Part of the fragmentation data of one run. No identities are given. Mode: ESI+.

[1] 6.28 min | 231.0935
 Peak m/z         I
===================
 157.1614       121
 171.2109       205
 175.1552        86
 175.8985        49
 185.1539       357
 186.0371        65
 203.2479        70
 213.1646       999

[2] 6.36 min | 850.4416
 Peak m/z         I
===================
 101.0597       513
 111.0441       239
 115.0754       340
 129.0545       204
 183.1011       312
 187.0962       999
 201.1118       537
 241.1431       385
 301.1641       416
 387.2008       310

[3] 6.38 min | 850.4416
 Peak m/z         I
===================
 301.2052       357
 387.2844       239
 487.3476       300
 501.4420       511
 573.3752       307
 587.4906       424
 687.6014       999
 773.5513       416
 815.5067       627
 833.5341       405

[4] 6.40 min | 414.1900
 Peak m/z         I
===================
 209.1264       173
 229.1013       799
 351.3740        59
 369.4315        82
 396.3966        96
 397.2460       999

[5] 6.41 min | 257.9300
 Peak m/z         I
===================
  98.9754       292
 104.1069       415
 122.8902       174
 156.1864       167
 169.9547       151
 206.7573       166
 217.2553       187
 239.1775       213
 257.9323       999

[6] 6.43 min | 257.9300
 Peak m/z         I
===================
 160.1253        79
 198.0671       107
 213.2043       207
 216.2160       230
 216.9638        73
 223.2509        66
 230.0617        78
 239.1235        87
 240.2037       741
 241.1450       999

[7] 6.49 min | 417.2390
 Peak m/z         I
===================
 133.0837        52
 202.1637        59
 203.1202        56
 218.8302        58
 255.1227        80
 298.0364        53
 334.7724        59
 336.3541        62
 374.9020        68
 381.1677       999

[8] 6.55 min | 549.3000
 Peak m/z         I
===================
 419.3159       287
 486.4754       296
 489.0858       472
 491.3927       257
 504.7981       411
 506.1634       237
 513.3464       471
 531.2838       999
 532.2320       390
 540.7993       237

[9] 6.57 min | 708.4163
 Peak m/z         I
===================
 529.3734       105
 547.3551       232
 601.4272       387
 619.4365       498
 645.4839       268
 663.5260        92
 673.4576        41
 690.7540       227
 691.5387       999

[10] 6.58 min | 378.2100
 Peak m/z         I
===================
 101.0598       683
 115.0753       998
 135.0805       357
 136.0836       295
 191.1064       799
 192.1096       935
 193.1119       667
 209.1168       653
 210.1203       999
 211.1223       854

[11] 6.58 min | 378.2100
 Peak m/z         I
===================
 101.0745       219
 115.0562       225
 192.1531       107
 209.2398       454
 210.1800       658
 211.1623       696
 301.2385       306
 343.3476       108
 360.3470       236
 361.2359       999

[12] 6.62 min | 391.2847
 Peak m/z         I
===================
 113.1000       405
 149.0515       907
 167.1098       183
 261.2314       170
 279.2026       999
 373.2606       125
 374.3206       377

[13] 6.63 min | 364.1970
 Peak m/z         I
===================
 101.0813       639
 248.1990        65
 287.1935       219
 319.2331        50
 346.4003       297
 347.2012       999

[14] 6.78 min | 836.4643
 Peak m/z         I
===================
 357.2339        55
 529.4146        83
 601.5388        56
 651.6633       251
 729.4431       625
 747.3939       468
 773.5571       190
 801.5094       726
 818.4707       116
 819.4980       999

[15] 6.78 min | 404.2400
 Peak m/z         I
===================
  91.0540        48
 113.0603        55
 329.1110       202
 330.1158       999

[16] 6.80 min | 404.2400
 Peak m/z         I
===================
 290.2546        99
 306.9147       163
 330.1269       336
 341.1798       749
 359.1745       918
 360.2177       131
 369.2548       344
 386.3162       682
 387.2830       999
 404.2396       693

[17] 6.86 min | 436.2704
 Peak m/z         I
===================
  98.9844        54
 113.0599        44
 128.9535        74
 135.0802        97
 209.1169       999
 372.2275        48
 373.2315       330
 391.2766        41

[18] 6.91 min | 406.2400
 Peak m/z         I
===================
 115.1021       410
 271.0771       149
 276.3357       250
 301.2332       693
 304.2903       319
 325.1822       130
 343.3424       319
 361.3373       999
 388.3588       588
 389.2990       461

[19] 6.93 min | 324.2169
 Peak m/z         I
===================
 264.1397        80
 265.2208        57
 279.2164       999
 280.7025        50
 306.3427       400
 307.2456       203

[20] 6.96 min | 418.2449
 Peak m/z         I
===================
 275.1584       117
 293.3467        90
 373.2940        52
 374.2627       450
 381.2615       999
 382.2914       130
 383.2813       126
 384.3023        52
 401.3514       125
 402.3243        97

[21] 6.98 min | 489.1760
 Peak m/z         I
===================
 401.0881       156
 426.3564       136
 429.2614       240
 431.2813       173
 444.3501       243
 454.2761       114
 471.2307       999
 472.1618       646
 480.2308       208
 480.9812       446

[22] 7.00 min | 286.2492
 Peak m/z         I
===================
 101.0596        61
 105.0335        77
 124.9999        76
 128.9534       325
 160.9761       113
 177.0673       999
 202.9209       169
 224.9660        99
 258.1227       103
 269.2301       208

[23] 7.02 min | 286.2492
 Peak m/z         I
===================
 177.1105       151
 198.1935        45
 223.2530        70
 241.2270       163
 245.1072        61
 251.2900       101
 258.3014       114
 268.2690       363
 269.2620       999

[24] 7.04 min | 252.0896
 Peak m/z         I
===================
 109.0742        82
 118.1581       190
 165.1848        89
 175.0302       140
 192.2300       136
 193.1718       213
 209.2517       215
 210.2482       166
 234.2132       999
 235.2619       551

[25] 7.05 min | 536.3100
 Peak m/z         I
===================
 115.0753       115
 149.0447       452
 167.0552       105
 221.0839       108
 281.0509       741
 299.0615       999
 344.9758       134
 359.0280       144
 415.0364       622
 503.1072       105

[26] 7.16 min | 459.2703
 Peak m/z         I
===================
 287.1391       216
 323.3517       121
 371.6506       137
 373.3246       358
 387.7161       134
 398.8674       149
 403.3715       119
 414.2034       134
 441.3559       999
 442.4243       260

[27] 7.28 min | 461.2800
 Peak m/z         I
===================
 289.2490       365
 303.2112       281
 375.3183       294
 401.2544       718
 402.4501       641
 403.2026       233
 416.2821       879
 417.1604       382
 443.4065       999
 444.4154       453

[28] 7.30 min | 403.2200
 Peak m/z         I
===================
 129.0149        53
 201.1224       452
 202.1269       384
 203.1186       401
 312.1831        80
 313.1999       191
 329.2043       135
 330.2202       397
 331.1774       999
 385.2194       225

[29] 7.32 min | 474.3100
 Peak m/z         I
===================
 386.1580       165
 401.3250       999
 414.2671       228
 429.2001       250
 430.2144       164
 431.2990       145
 439.3061       200
 456.4796       507
 457.3372       864
 465.9195       145

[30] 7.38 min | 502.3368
 Peak m/z         I
===================
 281.1791       144
 302.2372       124
 401.3498       150
 417.1664       159
 439.1347       138
 442.2577       272
 443.0684       246
 467.3302       307
 484.3405       354
 485.2812       999

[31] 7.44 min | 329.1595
 Peak m/z         I
===================
 129.0709        41
 175.1715        62
 177.1680        58
 183.1917        45
 201.1726       596
 251.0685       624
 253.0716       999
 285.2097        42
 311.3084       390
 312.3683        64

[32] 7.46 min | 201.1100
 Peak m/z         I
===================
 111.0869       145
 129.0493       970
 147.0431        94
 160.0212        44
 183.1595       999

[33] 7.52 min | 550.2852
 Peak m/z         I
===================
 287.1674       870
 415.2405        42
 473.2808       999
 515.4617        47
 532.6121        64
 533.3422       364

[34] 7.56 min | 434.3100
 Peak m/z         I
===================
 323.0502       107
 334.9082       163
 371.3175       117
 376.3780       999
 389.2664       191
 399.2440       110
 403.3653       130
 416.2682       421
 417.2613       455
 434.3037       514

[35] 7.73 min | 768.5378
 Peak m/z         I
===================
 585.3505       177
 683.5310       393
 708.2629       278
 708.9131       250
 711.3971       216
 724.5060       291
 725.1758       267
 733.4799       383
 750.5167       999
 751.3877       477

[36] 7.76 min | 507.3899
 Peak m/z         I
===================
 130.0665        48
 132.0748       999
 489.3654       110

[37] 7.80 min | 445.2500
 Peak m/z         I
===================
 385.1574        63
 401.3141       999
 427.3321       105
 428.3225        74
 429.2369       308

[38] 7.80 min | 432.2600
 Peak m/z         I
===================
  98.9842       505
 133.0858       432
 135.0802       269
 173.0966        69
 177.1115        95
 191.1064       999
 208.9520        55
 210.9496        69
 265.1430       411
 414.0791       132

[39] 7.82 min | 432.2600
 Peak m/z         I
===================
 191.1320       127
 265.1725       332
 320.9643       226
 322.9285       140
 369.3688        43
 387.2679       475
 397.3022       103
 401.2289       116
 414.3983       172
 415.2812       999

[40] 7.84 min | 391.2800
 Peak m/z         I
===================
  71.0885       168
 113.0685       335
 148.9753       763
 167.0438       216
 261.1457       260
 279.1232       999
 373.1768       106
 374.3371        70

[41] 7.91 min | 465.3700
 Peak m/z         I
===================
 376.3314       260
 377.3848       531
 378.3850       999
 402.4645        85
 405.2908       160
 407.2755        94
 421.3430       101
 447.3363       445
 448.2728       389
 456.9442        97

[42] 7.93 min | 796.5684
 Peak m/z         I
===================
 373.3047       124
 409.0468       132
 589.0045       154
 624.8260       160
 720.8124       145
 737.0587       307
 738.2535       146
 760.1282       129
 761.6072       665
 779.3522       999

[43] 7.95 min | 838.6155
 Peak m/z         I
===================
 358.1717       116
 603.9447       999
 653.6348       741
 740.8604       167
 795.4138       112
 817.3506       164
 820.6229       428
 821.5282       404
 829.5283       131
 830.4938       129

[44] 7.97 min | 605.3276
 Peak m/z         I
===================
 230.2019       120
 265.2572        60
 502.9877        48
 545.4221       115
 547.7214        47
 559.2637       114
 560.4104       999
 569.4211        57
 587.6129       262
 588.5118        84

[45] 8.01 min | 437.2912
 Peak m/z         I
===================
 378.3914        41
 379.3102       999
 419.3805        84
 420.3313       104

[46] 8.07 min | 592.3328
 Peak m/z         I
===================
 287.1537       269
 301.2128       832
 429.2878        88
 487.3299       999
 532.2482        67
 534.2008        56
 547.4580       127
 557.4799        96
 574.4285       179
 575.3610       144

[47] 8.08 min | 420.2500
 Peak m/z         I
===================
 111.0442       626
 112.0475       268
 129.0546       641
 130.0580       274
 183.1014       388
 184.1047       241
 201.1118       999
 202.1152       885
 203.1170       823
 403.2226       273

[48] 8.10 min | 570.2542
 Peak m/z         I
===================
 101.0598       999
 169.0859        62
 287.1486       899
 469.2044        48
 470.2078        61
 570.2603       176

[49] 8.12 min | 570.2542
 Peak m/z         I
===================
 287.2058       999
 307.1331       110
 493.2762       383
 507.3281        67
 510.1448        53
 511.2307        60
 535.3721        42
 552.2230       107
 553.1994       570

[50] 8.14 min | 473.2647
 Peak m/z         I
===================
 397.3984       152
 413.3344       423
 415.3480       202
 417.3423       248
 427.7478       176
 429.1883       147
 437.2242       183
 455.3202       999
 456.2871       438
 465.1992       236

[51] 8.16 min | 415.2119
 Peak m/z         I
===================
 119.0472       999
 127.0090        56
 133.0428        44
 277.1089        53
 295.0988       261
 397.2324        49

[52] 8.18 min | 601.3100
 Peak m/z         I
===================
 226.2876       469
 377.3016       308
 503.3356       508
 539.0265       362
 541.1641       767
 543.2785       628
 558.2417       567
 566.4683       328
 583.1934       728
 584.1671       999

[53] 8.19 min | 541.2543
 Peak m/z         I
===================
 101.0599       271
 111.0442       719
 129.0546       569
 132.0444       728
 150.0549       655
 183.1014       180
 201.1120       287
 269.0919       297
 323.1392       999
 341.1500       239

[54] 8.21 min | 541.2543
 Peak m/z         I
===================
 201.0911        77
 269.1435        68
 323.1425       147
 341.1511       171
 404.3155        72
 451.2800       999
 469.3216       352
 497.3744       136
 523.3191       190
 524.3165        72

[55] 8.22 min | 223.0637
 Peak m/z         I
===================
 161.1601        46
 163.1099        64
 167.2029        57
 177.1747       446
 182.0554        63
 195.1574        53
 205.2337       506
 207.1413       999
 207.9335        88
 209.1143        70

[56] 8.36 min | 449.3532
 Peak m/z         I
===================
 119.0856       225
 153.0465       189
 376.2595       999
 449.3498        51

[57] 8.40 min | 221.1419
 Peak m/z         I
===================
  95.0951        67
 133.1636        68
 137.1404        95
 161.0067        61
 163.2139       166
 165.1194        97
 175.2101        91
 192.9545       109
 203.2047       999
 204.1228       176

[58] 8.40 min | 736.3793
 Peak m/z         I
===================
 101.0598       678
 111.0442        65
 115.0754        51
 169.0857       117
 187.0960        52
 227.1273        98
 287.1486       999
 473.2372       243

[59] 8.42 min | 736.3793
 Peak m/z         I
===================
 287.1574       481
 473.3390       999
 601.3998       167
 659.4481       672
 701.4833       480
 718.9100        79
 719.5242       173

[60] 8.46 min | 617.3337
 Peak m/z         I
===================
 517.1756       108
 533.3206        98
 554.2178       105
 557.2789       357
 559.4144       337
 574.2169        93
 598.9650       201
 599.7632       302
 600.5549       999
 608.9998       178

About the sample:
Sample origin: Mus musculus; MERS coronavirus
MS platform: LTQ Orbitrap Velos
Sample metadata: strain: C57BL/6J-hDPP4; time: day 7; treatment: icMERS-CoV MA1 infection, 5x10^4 pfu; method: lipidomics LC-MS/MS positive mode, LTQ Orbitrap Velos, HSS T3; dose: 5x10^4 pfu; material: lung
Project: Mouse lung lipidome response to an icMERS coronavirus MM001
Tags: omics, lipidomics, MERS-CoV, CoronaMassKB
